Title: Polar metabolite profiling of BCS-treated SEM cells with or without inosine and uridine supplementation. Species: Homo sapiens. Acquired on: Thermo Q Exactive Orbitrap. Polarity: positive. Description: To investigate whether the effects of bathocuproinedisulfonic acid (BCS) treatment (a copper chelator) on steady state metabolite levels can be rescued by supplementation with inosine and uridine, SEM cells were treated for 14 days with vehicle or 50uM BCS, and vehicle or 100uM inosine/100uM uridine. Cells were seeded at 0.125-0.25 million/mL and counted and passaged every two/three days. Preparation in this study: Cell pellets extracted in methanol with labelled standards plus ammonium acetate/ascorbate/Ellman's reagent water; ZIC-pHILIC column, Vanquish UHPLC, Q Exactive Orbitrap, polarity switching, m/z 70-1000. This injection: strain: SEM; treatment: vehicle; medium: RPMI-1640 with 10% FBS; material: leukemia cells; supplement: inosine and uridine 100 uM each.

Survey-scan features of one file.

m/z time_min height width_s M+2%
90.091 6.19 6.0e5 15 -
344.134 6.19 1.5e5 16 -
423.092 6.19 1.4e5 15 -
327.032 6.19 1.3e5 18 -
275.074 6.19 1.2e5 21 -
391.086 6.19 1.1e5 7 -
123.055 6.19 1.1e5 14 -
301.052 6.22 3.7e5 37 -
113.107 6.22 1.5e5 10 -
199.071 6.22 1.3e5 7 -
544.132 6.22 1.3e5 14 -
233.065 6.24 6.2e5 16 -
441.103 6.24 4.3e5 15 -
424.107 6.24 2.5e5 16 -
244.094 6.24 1.7e5 14 -
345.165 6.24 1.3e5 14 -
249.060 6.24 1.1e5 9 -
559.998 6.24 1.1e5 12 -
116.103 6.26 4.5e5 10 -
447.055 6.26 3.4e5 16 -
263.187 6.26 2.6e5 10 -
277.055 6.26 2.3e5 21 -
347.097 6.26 2.2e5 21 -
201.051 6.26 1.6e5 9 -
73.028 6.26 1.6e5 7 -
357.081 6.26 1.3e5 14 -
576.410 6.28 9.1e5 5 -
663.453 6.28 8.7e5 5 -
191.066 6.28 8.4e5 5 -
219.097 6.28 8.2e5 7 -
352.320 6.28 8.2e5 5 -
532.385 6.28 7.7e5 5 -
778.515 6.28 7.4e5 5 -
273.072 6.28 7.3e5 5 -
620.435 6.28 7.1e5 5 -
227.066 6.28 7.1e5 5 -
664.460 6.28 7.0e5 5 -
424.089 6.28 7.0e5 15 -
460.203 6.28 6.8e5 6 -
444.379 6.28 6.6e5 98 -
